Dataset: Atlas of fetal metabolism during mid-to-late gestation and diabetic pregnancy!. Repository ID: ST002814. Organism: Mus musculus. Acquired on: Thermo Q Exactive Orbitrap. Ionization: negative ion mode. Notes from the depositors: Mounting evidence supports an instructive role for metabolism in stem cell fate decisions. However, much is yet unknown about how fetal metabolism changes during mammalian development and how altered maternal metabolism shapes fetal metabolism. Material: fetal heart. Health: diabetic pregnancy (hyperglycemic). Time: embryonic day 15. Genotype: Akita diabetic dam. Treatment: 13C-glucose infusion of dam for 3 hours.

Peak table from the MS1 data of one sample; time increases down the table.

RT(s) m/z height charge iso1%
310 225.0635 2.1e5 - -
310 195.0433 1.5e5 - -
310 414.1693 1.4e5 1 21
310 320.0101 8.7e4 - -
310 182.0116 7.8e4 - -
310 74.0233 6.4e4 - -
310 285.0931 4.8e4 - -
310 265.0564 4.7e4 - -
310 182.9294 4.7e4 - -
310 136.0390 3.9e4 - -
310 283.0775 3.9e4 - -
310 436.1509 3.0e4 - -
310 241.0376 2.8e4 - -
310 317.9944 2.8e4 - -
310 471.1902 2.7e4 - -
310 182.9981 2.6e4 - -
310 104.0339 2.0e4 - -
310 237.0543 2.0e4 - -
310 173.9563 1.8e4 - -
310 155.0336 1.8e4 - -
310 293.0984 1.5e4 - -
310 116.0491 1.4e4 - -
310 418.1820 1.3e4 - -
310 284.1438 1.1e4 - -
310 329.1231 1.1e4 - -
313 126.9036 1.6e5 - -
313 203.0662 1.1e5 - -
313 298.9554 4.2e4 - -
313 254.0145 3.8e4 - -
313 210.0430 3.5e4 - -
313 183.0303 2.9e4 - -
313 209.0229 2.6e4 - -
313 154.0495 1.7e4 - -
313 343.0625 1.6e4 - -
313 312.0105 1.3e4 - -
313 316.1393 1.2e4 - -
313 549.1675 1.2e4 - -
313 185.0557 1.1e4 - -
316 284.0146 5.8e4 - -
316 337.0434 5.7e4 - -
316 299.0546 4.4e4 - -
316 121.0491 4.3e4 - -
316 182.8968 3.9e4 - -
316 404.1663 3.2e4 - -
316 137.0342 3.1e4 - -
316 146.0633 3.0e4 - -
316 167.0525 2.6e4 - -
316 365.1360 2.3e4 - -
316 336.0781 1.9e4 - -
316 636.1951 1.6e4 - -
316 121.0392 1.5e4 - -
319 344.0740 1.0e5 - -
319 346.0898 1.0e5 - -
319 403.1110 7.3e4 - -
319 425.1084 6.7e4 - -
319 199.1133 5.1e4 - -
319 102.0182 5.0e4 - -
319 185.0206 4.4e4 - -
319 155.0447 3.8e4 - -
319 621.2109 3.7e4 - -
319 199.0140 3.2e4 - -
319 368.0714 3.2e4 - -
319 93.0162 2.8e4 - -
319 347.0171 2.6e4 - -
319 94.9915 2.5e4 - -
319 114.9566 1.8e4 - -
319 359.1238 1.7e4 - -
319 134.9597 1.3e4 - -
319 136.9900 1.0e4 - -
322 389.0844 1.2e5 - -
322 380.9876 1.2e5 - -
322 422.1422 9.0e4 - -
322 161.0077 7.9e4 - -
322 182.9548 7.8e4 - -
322 223.0448 4.9e4 - -
322 633.1742 4.2e4 - -
322 437.1679 3.5e4 - -
322 99.0067 3.2e4 - -
322 184.9513 2.4e4 - -
322 242.0424 2.1e4 - -
322 127.0386 1.8e4 - -
322 118.9027 1.3e4 - -
326 477.0584 2.0e5 1 15
326 325.0353 1.7e5 - -
326 503.0546 1.5e5 1 23
326 443.0452 1.4e5 - -
326 265.0088 1.3e5 - -
326 199.0240 1.1e5 - -
326 242.0774 8.8e4 - -
326 393.1157 7.8e4 - -
326 398.9969 7.1e4 - -
326 832.1958 6.0e4 1 34
326 78.9571 5.1e4 - -
326 298.9623 4.8e4 - -
326 222.0216 4.3e4 - -
326 502.0582 4.2e4 - -
326 423.0895 4.1e4 - -
326 459.0475 3.7e4 - -
326 361.0531 3.0e4 - -
326 581.0316 2.6e4 - -
326 224.0819 2.5e4 - -
326 537.0869 2.5e4 - -
326 193.0708 2.3e4 - -
326 510.9576 2.2e4 - -
326 618.1543 2.1e4 - -
326 172.9971 2.1e4 - -
326 278.0696 1.6e4 - -
326 106.9422 1.1e4 - -
329 438.1368 2.0e5 1 18
329 610.1684 1.8e5 1 22
329 80.9728 1.3e5 - -
329 225.0330 1.3e5 - -
329 643.0899 1.1e5 1 18
329 146.0808 8.6e4 - -
329 406.0708 8.1e4 - -
329 302.0142 7.6e4 - -
329 437.0389 7.0e4 - -
329 629.0934 6.2e4 - -
329 434.1586 5.8e4 - -
329 323.0197 5.1e4 - -
329 607.1115 4.3e4 - -
329 317.0173 4.0e4 - -
329 425.0776 3.9e4 - -
329 637.0795 3.8e4 - -
329 821.1507 3.5e4 - -
329 357.0694 3.1e4 - -
329 99.7708 3.0e4 - -
329 599.1254 3.0e4 - -
329 854.1755 3.0e4 - -
329 182.9740 2.9e4 - -
329 215.0086 2.8e4 - -
329 309.5988 2.3e4 - -
329 511.0402 2.3e4 - -
329 166.0214 2.2e4 - -
329 620.2048 2.1e4 - -
329 459.0198 2.1e4 - -
329 203.0296 2.0e4 - -
329 821.2557 1.9e4 - -
329 213.1848 1.7e4 - -
329 280.9828 1.6e4 - -
329 277.1834 1.4e4 - -
329 198.8122 1.4e4 - -
329 281.1598 1.4e4 - -
329 404.0539 1.2e4 - -
329 648.1229 1.2e4 - -
332 632.1497 1.0e5 1 19
332 157.0240 6.0e4 - -
332 192.0322 5.8e4 - -
332 199.0213 5.3e4 - -
332 187.0597 5.1e4 - -
332 429.0488 5.1e4 - -
332 191.0451 4.8e4 - -
332 843.1339 4.3e4 - -
332 184.9323 3.5e4 - -
332 297.0137 3.4e4 - -
332 398.0530 3.4e4 - -
332 166.0292 3.3e4 - -
332 293.1137 3.2e4 - -
332 113.0342 2.5e4 - -
332 277.0142 2.4e4 - -
332 514.0974 2.3e4 - -
332 659.0606 2.2e4 - -
332 166.0647 2.0e4 - -
332 433.0194 2.0e4 - -
332 634.1766 1.3e4 - -
335 199.0702 1.3e5 - -
335 199.0185 1.0e5 - -
335 199.0576 8.8e4 - -
335 199.0748 8.4e4 - -
335 182.9714 7.5e4 - -
335 199.1102 7.0e4 - -
335 190.9903 6.4e4 - -
335 163.0598 5.3e4 - -
335 286.9907 4.2e4 - -
335 182.9472 3.5e4 - -
335 391.0317 3.5e4 - -
335 129.0014 3.4e4 - -
335 116.0564 3.2e4 - -
335 182.9799 3.2e4 - -
335 654.1321 2.7e4 - -
335 224.0368 2.6e4 - -
335 843.2368 2.1e4 - -
335 304.0119 2.0e4 - -
335 239.0168 1.9e4 - -
335 569.1626 1.8e4 - -
335 865.1148 1.8e4 - -
335 315.0021 1.8e4 - -
335 217.0149 1.7e4 - -
335 171.0189 1.1e4 - -
338 85.0280 1.5e5 - -
338 388.0802 1.3e5 - -
338 261.0115 1.0e5 - -
338 99.0072 9.2e4 - -
338 238.0925 8.2e4 - -
338 236.9926 7.7e4 - -
338 199.0544 7.0e4 - -
338 254.9944 6.6e4 - -
338 413.0453 4.8e4 - -
338 379.9913 3.1e4 - -
338 373.1003 3.0e4 - -
338 465.0269 2.5e4 - -
338 402.1061 2.5e4 - -
338 603.0138 2.5e4 - -
338 490.1423 2.2e4 - -
338 454.0882 2.1e4 - -
338 200.0700 1.6e4 - -
338 458.9651 1.6e4 - -
338 276.9766 1.5e4 - -
338 219.0763 1.4e4 - -
338 342.9567 1.2e4 - -
341 171.0649 2.1e5 1 11
341 433.1215 1.5e5 1 15
341 293.9964 9.2e4 - -
341 450.9788 8.8e4 - -
341 420.1264 7.7e4 - -
341 191.0479 6.6e4 - -
341 190.0707 5.4e4 - -
341 191.0096 5.0e4 - -
341 435.0881 4.7e4 - -
341 326.9828 4.2e4 - -
341 191.0259 4.1e4 - -
341 374.9973 4.1e4 - -
341 576.1617 3.8e4 - -
341 189.0754 3.7e4 - -
341 432.1060 3.4e4 - -
341 305.0009 2.9e4 - -
341 379.1000 2.6e4 - -
341 430.1187 2.4e4 - -
341 111.0073 2.4e4 - -
341 465.0875 2.3e4 - -
341 276.9853 2.0e4 - -
344 372.9697 1.7e5 1 14
344 199.0084 1.3e5 - -
344 351.0701 4.9e4 - -
344 371.9734 4.5e4 - -
344 364.9839 2.9e4 - -
344 410.0620 2.5e4 - -
344 129.0030 2.5e4 - -
344 265.0435 2.5e4 - -
344 153.0283 2.3e4 - -
344 166.0470 2.1e4 - -
344 191.0885 2.0e4 - -
344 129.0129 1.9e4 - -
344 290.0986 1.9e4 - -
344 643.1933 1.4e4 - -
344 318.9955 1.4e4 - -
344 114.9349 1.2e4 - -
347 152.9944 1.2e5 - -
347 173.0554 1.0e5 - -
347 233.0770 7.8e4 - -
347 165.0754 3.8e4 - -
347 213.0007 3.6e4 - -
347 220.0817 2.3e4 - -
347 421.1673 2.2e4 - -
347 390.9803 2.0e4 - -
347 206.9489 1.8e4 - -
347 204.9119 1.8e4 - -
347 280.0680 1.7e4 - -
347 214.0697 1.5e4 - -
347 454.1486 1.4e4 - -
351 122.9743 2.3e5 - -
351 137.9852 1.8e5 - -
351 632.1710 9.0e4 - -
351 258.9203 5.1e4 - -
351 276.9308 4.9e4 - -
351 143.0448 3.4e4 - -
351 279.0979 3.0e4 - -
351 166.0312 2.9e4 - -
351 398.0992 2.5e4 - -
351 312.0105 1.8e4 - -
351 296.0727 1.6e4 - -
351 366.0338 1.3e4 - -
351 148.0319 1.1e4 - -
354 206.0457 2.0e5 1 10
354 151.0247 1.4e5 - -
354 250.0359 1.4e5 - -
354 122.9661 7.9e4 - -
354 377.1409 6.4e4 - -
354 290.0285 4.3e4 - -
354 235.9527 4.1e4 - -
354 188.9381 4.0e4 - -
354 140.9767 3.9e4 - -
354 182.9295 3.8e4 - -
354 298.9129 3.7e4 - -
354 336.8976 3.4e4 - -
354 355.0969 3.3e4 - -
354 134.9716 3.2e4 - -
354 114.0502 3.2e4 - -
354 260.0123 2.9e4 - -
354 302.1349 2.5e4 - -
354 220.9354 2.3e4 - -
354 253.9953 2.0e4 - -
354 366.0518 2.0e4 - -
354 197.9566 1.9e4 - -
354 455.0957 1.7e4 - -
354 217.0710 1.6e4 - -
354 410.0411 1.4e4 - -
354 433.1923 1.3e4 - -
357 140.9848 1.5e5 - -
357 116.9270 1.3e5 - -
357 194.9046 1.1e5 - -
357 784.1479 1.1e5 1 38
357 114.0678 7.3e4 - -
357 154.9459 7.3e4 - -
357 184.9667 6.4e4 - -
357 173.9563 5.3e4 - -
357 288.0205 5.1e4 - -
357 154.0471 4.9e4 - -
357 238.0300 4.4e4 - -
357 215.0462 4.3e4 - -
357 391.5703 4.3e4 - -
357 343.0623 4.2e4 - -
357 232.9237 4.2e4 - -
357 182.8981 3.7e4 - -
357 251.1006 3.5e4 - -
357 188.0231 3.4e4 - -
357 114.0403 3.3e4 - -
357 152.0008 3.2e4 - -
357 325.1430 3.1e4 - -
357 342.0419 3.0e4 - -
357 216.0981 2.9e4 - -
357 272.0180 2.8e4 - -
357 194.9390 2.7e4 - -
357 210.0428 2.6e4 - -
357 406.9010 2.4e4 - -
357 208.9336 2.3e4 - -
357 221.0593 2.3e4 - -
357 209.0893 2.3e4 - -
357 166.9560 2.2e4 - -
357 114.0380 2.0e4 - -
357 363.1189 1.9e4 - -
357 411.0884 1.9e4 - -
357 308.0567 1.8e4 - -
357 136.9899 1.7e4 - -
357 171.0400 1.7e4 - -
360 168.0765 2.3e5 - -
360 187.1075 1.3e5 1 11
360 206.0658 7.0e4 - -
360 282.0836 5.8e4 - -
360 139.0056 4.6e4 - -
360 225.0542 3.9e4 - -
360 174.9534 3.6e4 - -
360 302.0542 1.9e4 - -
360 214.0323 1.9e4 - -
360 189.0031 1.8e4 - -
364 170.9956 2.0e5 - -
364 192.0501 2.0e5 - -
364 175.0712 1.2e5 - -
364 300.0386 1.2e5 - -
364 354.0308 1.0e5 - -
364 179.0338 9.5e4 - -
364 254.0331 9.0e4 1 26
364 242.0402 7.3e4 - -
364 226.0381 6.2e4 - -
364 413.1352 6.1e4 - -
364 259.1292 5.5e4 - -
364 177.0393 4.4e4 - -
364 289.1398 3.7e4 - -
364 196.0276 3.2e4 - -
364 208.0814 2.9e4 - -
364 305.0105 2.8e4 - -
364 341.2183 2.7e4 - -
364 252.0175 2.1e4 - -
364 342.1330 2.1e4 - -
364 301.0204 2.0e4 - -
364 138.0214 2.0e4 - -
364 229.0708 1.5e4 - -
364 164.0340 1.3e4 - -
364 112.0389 1.3e4 - -
367 131.0447 2.0e5 1 6
367 212.0223 1.4e5 - -
367 383.1214 1.3e5 - -
367 200.0223 1.2e5 - -
367 182.9905 9.8e4 - -
367 128.0087 8.4e4 - -
367 302.0167 8.0e4 - -
367 171.0762 7.4e4 - -
367 222.0431 6.4e4 - -
367 420.1434 4.3e4 - -
367 215.0914 4.1e4 - -
367 132.0651 3.9e4 - -
367 218.0213 3.2e4 - -
367 246.0213 2.7e4 - -
367 246.1087 2.5e4 - -
367 264.1080 2.5e4 - -
367 320.0784 2.4e4 - -
367 100.0389 2.4e4 - -
367 170.0810 2.3e4 - -
367 362.1349 2.0e4 - -
367 176.0228 2.0e4 - -
367 329.1233 2.0e4 - -
367 258.1816 1.9e4 - -
367 127.9975 1.7e4 - -
367 236.0232 1.7e4 - -
367 294.1782 1.4e4 - -
367 250.0925 1.3e4 - -
370 88.0389 2.0e5 - -
370 162.0214 1.2e5 - -
370 249.1255 1.0e5 - -
370 224.0392 1.0e5 - -
